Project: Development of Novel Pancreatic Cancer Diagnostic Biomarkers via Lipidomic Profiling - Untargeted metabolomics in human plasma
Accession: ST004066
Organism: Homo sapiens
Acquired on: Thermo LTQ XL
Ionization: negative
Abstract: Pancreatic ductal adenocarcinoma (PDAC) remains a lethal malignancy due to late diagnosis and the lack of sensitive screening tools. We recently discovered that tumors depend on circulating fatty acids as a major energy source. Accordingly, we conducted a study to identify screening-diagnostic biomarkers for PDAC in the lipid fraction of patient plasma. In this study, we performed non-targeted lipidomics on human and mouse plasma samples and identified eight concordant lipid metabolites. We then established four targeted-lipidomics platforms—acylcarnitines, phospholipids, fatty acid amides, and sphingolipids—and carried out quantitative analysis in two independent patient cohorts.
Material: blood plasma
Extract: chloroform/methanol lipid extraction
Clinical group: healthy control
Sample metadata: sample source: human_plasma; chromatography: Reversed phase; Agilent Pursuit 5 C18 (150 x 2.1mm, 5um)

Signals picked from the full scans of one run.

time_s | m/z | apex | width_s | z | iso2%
158 | 105.0 | 2.7e5 | 60 | - | -
158 | 265.1 | 1.9e5 | 8 | - | -
158 | 141.0 | 1.6e5 | 5 | - | -
158 | 238.9 | 1.5e5 | 49 | - | -
158 | 159.0 | 8.7e4 | 37 | - | -
161 | 233.2 | 3.5e5 | 8 | - | -
167 | 215.2 | 1.3e5 | 8 | - | -
169 | 239.2 | 2.0e5 | 6 | - | -
173 | 91.0 | 8.9e5 | 5 | - | -
173 | 242.9 | 1.3e5 | 50 | - | -
173 | 321.2 | 1.3e5 | 7 | - | -
175 | 311.2 | 2.0e5 | 11 | - | -
185 | 427.3 | 1.3e6 | 6 | 1 | -
185 | 454.3 | 1.3e5 | 4 | - | -
186 | 391.3 | 6.0e6 | 6 | 1 | 3
186 | 429.3 | 4.0e5 | 6 | 1 | -
186 | 459.3 | 3.4e5 | 7 | 1 | -
186 | 449.3 | 2.1e5 | 7 | - | -
190 | 325.2 | 3.3e5 | 9 | - | -
190 | 181.0 | 2.8e5 | 25 | - | -
190 | 249.0 | 2.0e5 | 24 | - | -
190 | 170.9 | 1.2e5 | 10 | - | -
190 | 238.9 | 1.0e5 | 21 | - | -
190 | 242.9 | 9.1e4 | 22 | - | -
190 | 164.9 | 7.5e4 | 8 | - | -
190 | 241.2 | 2.8e5 | 5 | - | -
191 | 293.2 | 1.4e5 | 8 | - | -
192 | 250.1 | 5.4e5 | 7 | 1 | -
195 | 169.0 | 6.2e4 | 10 | - | -
197 | 89.0 | 7.3e4 | 8 | - | -
199 | 323.2 | 6.1e5 | 5 | - | -
199 | 313.1 | 3.4e5 | 6 | - | -
199 | 277.2 | 1.5e5 | 5 | - | -
199 | 315.1 | 1.3e5 | 5 | - | -
199 | 229.2 | 8.1e4 | 33 | - | -
201 | 267.2 | 1.3e5 | 5 | - | -
203 | 159.0 | 5.1e4 | 7 | - | -
204 | 339.2 | 2.3e5 | 10 | - | -
204 | 297.2 | 2.0e5 | 8 | - | -
209 | 243.2 | 2.0e5 | 7 | - | -
209 | 257.2 | 1.0e5 | 45 | - | -
209 | 169.0 | 6.0e4 | 20 | - | -
211 | 512.3 | 3.5e5 | 6 | 1 | -
211 | 201.1 | 5.2e4 | 16 | - | -
212 | 586.3 | 3.0e5 | 6 | 1 | -
213 | 498.3 | 1.2e5 | 5 | - | -
213 | 562.3 | 1.1e5 | 5 | - | -
213 | 145.1 | 5.8e4 | 11 | - | -
216 | 238.9 | 5.2e4 | 4 | - | -
219 | 378.2 | 1.7e5 | 6 | - | -
220 | 473.3 | 1.0e6 | 6 | 1 | -
220 | 538.3 | 4.1e5 | 6 | 1 | -
221 | 269.2 | 1.1e5 | 7 | - | -
221 | 243.2 | 7.6e4 | 13 | - | -
224 | 249.1 | 1.3e5 | 5 | - | -
224 | 173.1 | 1.3e5 | 103 | - | -
224 | 187.1 | 6.7e4 | 51 | - | -
224 | 229.2 | 5.4e4 | 18 | - | -
226 | 612.3 | 2.0e5 | 5 | 1 | -
227 | 524.3 | 3.6e5 | 5 | 1 | 25
228 | 588.3 | 3.0e5 | 5 | 1 | -
229 | 500.3 | 1.8e5 | 5 | - | -
229 | 159.1 | 5.3e4 | 15 | - | -
230 | 295.2 | 1.7e5 | 5 | - | -
230 | 564.3 | 1.7e6 | 6 | 1 | 5
231 | 476.3 | 4.7e5 | 5 | 1 | -
231 | 554.3 | 1.0e5 | 6 | - | -
232 | 243.2 | 4.6e4 | 5 | - | -
235 | 542.3 | 5.9e4 | 3 | - | -
236 | 379.2 | 3.3e5 | 4 | - | -
236 | 333.2 | 8.6e4 | 3 | - | -
236 | 608.3 | 7.6e4 | 8 | - | -
236 | 285.2 | 1.2e5 | 34 | - | -
236 | 369.2 | 9.7e4 | 4 | - | -
236 | 169.0 | 4.7e4 | 12 | - | -
238 | 345.2 | 9.4e4 | 4 | - | -
238 | 181.0 | 8.5e4 | 7 | - | -
238 | 249.0 | 6.7e4 | 4 | - | -
238 | 201.1 | 5.1e4 | 7 | - | -
238 | 175.0 | 5.0e4 | 4 | - | -
238 | 103.0 | 7.6e4 | 5 | - | -
238 | 327.3 | 5.0e4 | 3 | - | -
239 | 590.3 | 8.2e4 | 3 | - | -
239 | 271.2 | 1.3e5 | 45 | - | -
239 | 566.3 | 7.0e4 | 4 | - | -
242 | 540.3 | 3.4e6 | 6 | 1 | 5
242 | 480.3 | 4.7e4 | 5 | - | -
244 | 452.3 | 2.4e5 | 5 | 1 | -
244 | 530.3 | 1.4e5 | 8 | 1 | 29
246 | 339.2 | 2.9e5 | 4 | 1 | -
248 | 566.3 | 1.1e6 | 5 | 1 | -
248 | 297.2 | 3.2e5 | 5 | 1 | -
248 | 313.3 | 1.2e5 | 9 | - | -
248 | 556.3 | 7.5e4 | 4 | - | -
249 | 478.3 | 1.3e5 | 4 | - | -
249 | 391.3 | 6.6e4 | 4 | - | -
251 | 301.2 | 7.1e5 | 4 | 1 | -
251 | 271.2 | 1.3e6 | 4 | 1 | -
251 | 339.2 | 8.8e4 | 5 | - | -
252 | 269.2 | 6.2e4 | 3 | - | -
252 | 334.3 | 9.0e4 | 2 | - | -
253 | 277.2 | 2.9e5 | 4 | - | -
253 | 181.0 | 2.1e5 | 11 | - | -
253 | 249.0 | 1.8e5 | 11 | - | -
253 | 335.2 | 9.7e4 | 2 | - | -
254 | 175.0 | 6.4e4 | 8 | - | -
255 | 103.0 | 1.3e5 | 15 | - | -
255 | 257.2 | 5.0e4 | 5 | - | -
255 | 436.3 | 1.7e5 | 4 | - | -
255 | 524.3 | 1.2e5 | 5 | - | -
255 | 229.2 | 4.8e4 | 4 | - | -
257 | 173.1 | 9.8e4 | 5 | - | -
257 | 187.1 | 5.6e4 | 2 | - | -
257 | 297.2 | 1.1e5 | 5 | - | -
258 | 554.3 | 1.3e5 | 5 | - | -
258 | 360.3 | 8.8e4 | 4 | - | -
259 | 465.3 | 1.5e5 | 7 | - | -
259 | 253.2 | 7.8e4 | 2 | - | -
260 | 355.3 | 5.6e4 | 8 | - | -
261 | 526.3 | 5.8e4 | 2 | - | -
262 | 327.2 | 4.3e6 | 5 | 1 | 3
262 | 363.2 | 1.6e6 | 4 | 1 | -
262 | 365.2 | 5.2e5 | 4 | 1 | -
262 | 395.2 | 3.3e5 | 5 | - | -
262 | 283.2 | 2.7e5 | 4 | - | -
263 | 655.5 | 9.7e4 | 2 | - | -
264 | 735.6 | 7.6e4 | 4 | - | -
265 | 659.5 | 1.7e5 | 5 | - | -
266 | 303.2 | 7.1e5 | 5 | 1 | -
266 | 339.2 | 1.1e5 | 2 | - | -
267 | 376.3 | 1.5e5 | 2 | - | -
267 | 349.3 | 2.3e6 | 4 | 1 | -
267 | 351.3 | 7.2e5 | 4 | 1 | -
268 | 113.0 | 1.0e6 | 20 | - | -
269 | 359.3 | 1.5e6 | 3 | 1 | -
269 | 315.2 | 2.4e5 | 3 | - | -
269 | 479.4 | 1.7e5 | 7 | - | -
269 | 279.2 | 2.1e6 | 4 | 1 | -
269 | 299.3 | 4.3e5 | 4 | - | -
269 | 445.3 | 3.7e5 | 5 | - | -
269 | 313.3 | 2.7e5 | 6 | - | -
269 | 325.2 | 2.4e5 | 3 | - | -
271 | 342.2 | 1.2e5 | 3 | - | -
271 | 329.2 | 6.7e5 | 3 | 1 | -
271 | 480.3 | 3.2e5 | 4 | - | -
271 | 363.2 | 1.5e5 | 3 | - | -
272 | 568.4 | 1.3e6 | 6 | 1 | -
273 | 734.4 | 9.1e4 | 3 | - | -
273 | 558.3 | 8.2e4 | 2 | - | -
275 | 187.1 | 6.9e4 | 6 | - | -
275 | 213.0 | 6.2e4 | 8 | - | -
276 | 465.3 | 9.9e5 | 7 | 1 | -
276 | 173.1 | 1.3e5 | 8 | - | -
276 | 229.2 | 6.0e4 | 7 | - | -
276 | 145.1 | 5.2e4 | 2 | - | -
276 | 243.2 | 4.8e4 | 3 | - | -
276 | 257.2 | 4.8e4 | 4 | - | -
277 | 493.4 | 6.5e4 | 4 | - | -
277 | 201.1 | 6.1e4 | 6 | - | -
279 | 479.3 | 1.0e5 | 7 | - | -
282 | 363.3 | 3.0e5 | 3 | - | -
282 | 299.3 | 2.8e5 | 6 | - | -
282 | 365.2 | 8.0e4 | 5 | - | -
284 | 373.3 | 1.9e5 | 3 | - | -
284 | 464.3 | 1.5e5 | 4 | - | -
284 | 255.2 | 9.5e5 | 3 | - | -
284 | 327.3 | 9.0e5 | 4 | 1 | -
284 | 441.4 | 2.2e5 | 3 | - | -
284 | 297.2 | 1.7e5 | 4 | - | -
284 | 305.2 | 1.7e5 | 2 | - | -
285 | 355.3 | 3.4e5 | 9 | - | -
285 | 249.0 | 2.9e5 | 14 | - | -
285 | 301.2 | 2.4e5 | 3 | - | -
285 | 325.3 | 1.8e5 | 5 | - | -
285 | 447.3 | 1.5e5 | 8 | - | -
285 | 473.4 | 1.2e5 | 3 | - | -
287 | 317.2 | 1.5e5 | 6 | - | -
289 | 331.3 | 5.1e5 | 4 | - | -
289 | 493.3 | 4.2e5 | 4 | - | -
289 | 369.3 | 2.7e5 | 10 | - | -
289 | 409.4 | 1.5e5 | 5 | - | -
289 | 353.3 | 1.2e5 | 10 | - | -
289 | 281.2 | 4.1e6 | 3 | 1 | -
289 | 113.0 | 1.5e6 | 12 | - | -
289 | 327.3 | 7.7e5 | 3 | - | -
289 | 341.3 | 3.4e5 | 11 | - | -
289 | 563.5 | 2.1e5 | 3 | - | -
289 | 383.4 | 1.7e5 | 12 | - | -
289 | 507.3 | 1.3e5 | 2 | - | -
289 | 139.0 | 1.1e5 | 7 | - | -
290 | 181.0 | 3.2e5 | 12 | - | -
290 | 297.2 | 2.2e5 | 3 | - | -
291 | 397.4 | 2.3e5 | 4 | - | -
291 | 425.4 | 1.5e5 | 3 | - | -
292 | 393.3 | 2.0e5 | 4 | - | -
292 | 334.3 | 1.5e5 | 3 | - | -
295 | 173.1 | 1.3e5 | 12 | - | -
295 | 103.0 | 1.0e5 | 11 | - | -
295 | 187.1 | 7.3e4 | 3 | - | -
295 | 229.2 | 6.2e4 | 3 | - | -
295 | 201.1 | 6.2e4 | 3 | - | -
298 | 377.3 | 3.2e6 | 6 | 1 | -
298 | 379.3 | 1.0e6 | 6 | 1 | -
298 | 387.3 | 6.9e5 | 5 | 1 | -
298 | 62.0 | 1.4e5 | 5 | - | -
299 | 404.3 | 5.3e5 | 6 | 1 | -
300 | 346.2 | 5.4e5 | 5 | 1 | -
300 | 564.3 | 5.3e5 | 5 | 1 | -
301 | 187.1 | 5.6e4 | 9 | - | -
303 | 465.3 | 7.2e4 | 12 | - | -
305 | 447.4 | 6.5e4 | 4 | - | -
306 | 833.5 | 6.6e4 | 6 | - | -
307 | 348.3 | 4.6e4 | 3 | - | -
308 | 243.2 | 4.5e4 | 5 | - | -
308 | 159.1 | 4.5e4 | 9 | - | -
309 | 187.1 | 6.7e4 | 13 | - | -
309 | 257.2 | 5.5e4 | 11 | - | -
309 | 145.1 | 5.1e4 | 9 | - | -
309 | 215.2 | 5.1e4 | 9 | - | -
309 | 169.0 | 4.7e4 | 14 | - | -
309 | 271.2 | 4.2e4 | 11 | - | -
311 | 173.1 | 1.1e5 | 9 | - | -
311 | 91.0 | 7.4e4 | 16 | - | -
311 | 201.1 | 5.9e4 | 13 | - | -
311 | 229.2 | 5.6e4 | 12 | - | -
311 | 243.2 | 5.0e4 | 5 | - | -
312 | 293.2 | 4.0e4 | 11 | - | -
314 | 527.3 | 4.9e4 | 2 | - | -
316 | 319.2 | 1.4e5 | 3 | - | -
317 | 283.3 | 5.2e5 | 5 | 1 | -
317 | 411.4 | 1.1e5 | 9 | - | -
318 | 329.3 | 1.2e5 | 5 | - | -
319 | 370.3 | 2.2e5 | 6 | - | -
319 | 355.3 | 1.8e5 | 8 | - | -
319 | 369.3 | 1.7e5 | 9 | - | -
319 | 383.4 | 1.6e5 | 9 | - | -
319 | 249.0 | 1.0e5 | 8 | - | -
319 | 341.3 | 8.5e4 | 15 | - | -
319 | 327.3 | 6.4e4 | 21 | - | -
319 | 372.3 | 4.7e5 | 4 | 1 | -
319 | 367.2 | 2.0e5 | 5 | - | -
319 | 374.3 | 1.5e5 | 4 | - | -
319 | 397.4 | 1.5e5 | 9 | - | -
319 | 425.4 | 6.7e4 | 6 | - | -
319 | 381.3 | 6.1e4 | 6 | - | -
320 | 309.3 | 1.5e5 | 3 | - | -
320 | 353.3 | 1.3e5 | 5 | - | -
320 | 313.3 | 5.9e4 | 10 | - | -
320 | 117.0 | 8.3e4 | 5 | - | -
321 | 344.0 | 6.2e4 | 38 | - | -
321 | 187.1 | 6.1e4 | 14 | - | -
322 | 139.0 | 1.2e5 | 19 | - | -
322 | 165.0 | 7.8e4 | 19 | - | -
323 | 433.3 | 6.4e4 | 9 | - | -
323 | 419.3 | 6.2e4 | 10 | - | -
324 | 391.3 | 6.0e4 | 7 | - | -
326 | 405.3 | 8.7e4 | 9 | - | -
326 | 885.5 | 2.7e5 | 10 | 1 | 18
326 | 447.4 | 5.7e4 | 9 | - | -
326 | 465.3 | 3.7e4 | 4 | - | -
328 | 115.1 | 5.5e4 | 13 | - | -
328 | 145.7 | 4.8e4 | 7 | - | -
329 | 213.0 | 9.5e4 | 110 | - | -
329 | 169.0 | 6.4e4 | 89 | - | -
329 | 461.4 | 4.3e4 | 7 | - | -
330 | 91.0 | 1.3e5 | 7 | - | -
332 | 861.5 | 1.2e5 | 12 | 1 | -
338 | 299.3 | 2.7e4 | 4 | - | -
340 | 215.1 | 3.1e4 | 3 | - | -
343 | 201.1 | 4.3e4 | 15 | - | -
345 | 355.3 | 3.9e4 | 5 | - | -
345 | 313.3 | 3.2e4 | 7 | - | -
345 | 285.2 | 3.9e4 | 23 | - | -
346 | 271.2 | 3.6e4 | 35 | - | -
346 | 425.4 | 2.9e4 | 12 | - | -
347 | 229.2 | 5.4e4 | 36 | - | -
348 | 381.3 | 4.7e4 | 4 | - | -
350 | 103.0 | 5.3e4 | 18 | - | -
350 | 243.2 | 4.7e4 | 31 | - | -
350 | 293.2 | 4.0e4 | 35 | - | -
350 | 257.2 | 4.3e4 | 32 | - | -
350 | 215.2 | 3.9e4 | 30 | - | -
350 | 299.3 | 3.4e4 | 23 | - | -
353 | 113.0 | 5.3e5 | 32 | - | -
353 | 181.0 | 8.6e4 | 23 | - | -
353 | 130.0 | 3.9e4 | 9 | - | -
354 | 249.0 | 6.4e4 | 20 | - | -
355 | 201.1 | 5.2e4 | 24 | - | -
357 | 699.6 | 3.4e4 | 3 | - | -
358 | 173.1 | 1.1e5 | 58 | - | -
358 | 729.6 | 4.0e4 | 5 | - | -
359 | 187.1 | 6.2e4 | 40 | - | -
361 | 719.5 | 1.9e5 | 6 | 1 | -
364 | 643.6 | 4.4e4 | 4 | - | -
365 | 653.6 | 8.3e4 | 7 | 1 | -
368 | 745.5 | 2.2e5 | 7 | 1 | 10
373 | 554.5 | 2.3e4 | 3 | - | -
373 | 219.0 | 2.2e4 | 15 | - | -
373 | 187.1 | 6.1e4 | 6 | - | -
373 | 145.1 | 5.0e4 | 57 | - | -
373 | 159.1 | 4.4e4 | 58 | - | -
373 | 131.1 | 3.5e4 | 33 | - | -
373 | 138.0 | 3.0e4 | 34 | - | -
373 | 103.0 | 2.7e4 | 7 | - | -
373 | 293.2 | 2.4e4 | 17 | - | -
373 | 157.0 | 2.3e4 | 12 | - | -
377 | 344.0 | 2.2e4 | 21 | - | -
377 | 249.0 | 2.6e4 | 9 | - | -
379 | 580.5 | 2.4e4 | 4 | - | -
381 | 733.5 | 6.1e4 | 7 | 1 | -
382 | 774.5 | 4.7e4 | 6 | 1 | -
383 | 187.1 | 5.0e4 | 12 | - | -
386 | 800.5 | 4.8e4 | 4 | - | -
387 | 239.1 | 2.0e4 | 22 | - | -
390 | 825.5 | 6.6e4 | 9 | - | -
390 | 103.0 | 3.7e4 | 11 | - | -
390 | 129.0 | 3.4e4 | 13 | - | -
392 | 824.5 | 1.3e5 | 10 | - | -
394 | 250.1 | 9.9e4 | 39 | 1 | -
394 | 155.0 | 4.4e4 | 40 | - | -
397 | 800.5 | 4.8e4 | 6 | 1 | -
397 | 826.6 | 3.6e4 | 7 | 1 | -
401 | 747.6 | 3.1e5 | 8 | 1 | 11
401 | 737.5 | 1.3e4 | 5 | - | -
402 | 365.3 | 8.4e3 | 4 | - | -
407 | 243.2 | 9.6e3 | 15 | - | -
408 | 850.6 | 8.2e4 | 8 | 1 | -
410 | 762.5 | 1.6e4 | 5 | - | -
410 | 720.5 | 1.5e4 | 3 | - | -
413 | 776.5 | 1.9e4 | 4 | - | -
417 | 826.6 | 1.0e5 | 7 | 1 | 13
417 | 582.5 | 2.1e4 | 5 | - | -
424 | 243.2 | 8.6e3 | 10 | - | -
428 | 802.6 | 1.1e5 | 14 | 1 | 12
428 | 129.0 | 3.3e4 | 27 | - | -
432 | 746.5 | 2.3e4 | 9 | 1 | -
434 | 828.6 | 5.0e4 | 20 | 1 | -
434 | 103.0 | 4.4e4 | 10 | - | -
434 | 138.0 | 1.7e4 | 11 | - | -
434 | 131.1 | 1.2e4 | 38 | - | -
438 | 852.6 | 3.8e4 | 7 | 1 | -
440 | 117.0 | 2.5e4 | 6 | - | -
441 | 772.5 | 7.3e4 | 6 | 1 | -
442 | 722.5 | 4.2e5 | 6 | 1 | 10
442 | 764.5 | 4.0e4 | 5 | - | -
442 | 293.2 | 2.1e4 | 6 | - | -
444 | 409.4 | 4.0e4 | 9 | - | -
447 | 113.0 | 1.3e6 | 7 | 1 | -
447 | 748.5 | 3.9e5 | 7 | 1 | 11
447 | 395.4 | 4.6e4 | 10 | - | -
447 | 760.5 | 4.5e4 | 6 | - | -
447 | 423.4 | 3.8e4 | 9 | - | -
447 | 130.0 | 3.6e4 | 2 | - | -
448 | 91.0 | 5.1e4 | 17 | - | -
448 | 141.0 | 3.8e4 | 10 | - | -
448 | 139.0 | 3.8e4 | 8 | - | -
448 | 469.3 | 3.4e4 | 6 | - | -
449 | 381.4 | 5.7e4 | 10 | - | -
449 | 344.0 | 4.4e4 | 6 | - | -
449 | 229.2 | 4.0e4 | 11 | - | -
449 | 257.2 | 3.8e4 | 13 | - | -
449 | 115.1 | 3.5e4 | 7 | - | -
449 | 243.2 | 3.2e4 | 16 | - | -
449 | 285.2 | 3.2e4 | 5 | - | -
449 | 698.5 | 1.6e5 | 4 | 1 | -
449 | 293.2 | 4.0e4 | 5 | - | -
449 | 299.3 | 3.7e4 | 11 | - | -
449 | 271.2 | 3.4e4 | 13 | - | -
449 | 117.0 | 3.2e4 | 4 | - | -
452 | 786.6 | 3.5e4 | 6 | - | -
454 | 812.6 | 3.0e4 | 6 | - | -
455 | 816.6 | 2.1e4 | 4 | - | -
457 | 775.6 | 6.9e4 | 7 | 1 | -
458 | 239.1 | 2.2e4 | 103 | - | -
460 | 778.6 | 2.5e4 | 6 | - | -
461 | 878.6 | 2.3e4 | 7 | 1 | -
464 | 748.5 | 3.1e4 | 8 | 1 | -
470 | 804.6 | 1.1e5 | 12 | 1 | 13
475 | 215.2 | 1.2e4 | 16 | - | -
476 | 854.6 | 7.4e4 | 8 | 1 | -
477 | 250.1 | 8.5e4 | 148 | 1 | -
482 | 129.0 | 4.1e4 | 28 | - | -
482 | 111.0 | 1.8e4 | 24 | - | -
490 | 830.6 | 1.2e5 | 18 | 1 | 14
491 | 103.0 | 5.2e4 | 26 | - | -
493 | 774.5 | 3.0e4 | 9 | 1 | -
499 | 271.2 | 1.6e4 | 11 | - | -
499 | 293.2 | 1.6e4 | 10 | - | -
500 | 181.0 | 2.9e4 | 9 | - | -
500 | 285.2 | 1.5e4 | 9 | - | -
500 | 187.1 | 3.9e4 | 13 | - | -
500 | 257.2 | 1.8e4 | 14 | - | -
500 | 139.0 | 1.4e4 | 6 | - | -
503 | 187.1 | 3.3e4 | 4 | - | -
505 | 750.5 | 8.0e4 | 10 | 1 | -
508 | 103.0 | 3.5e4 | 27 | - | -
508 | 856.6 | 5.9e4 | 14 | 1 | -
513 | 131.1 | 2.6e4 | 51 | - | -
513 | 293.2 | 1.5e4 | 5 | - | -
516 | 257.2 | 2.3e4 | 16 | - | -
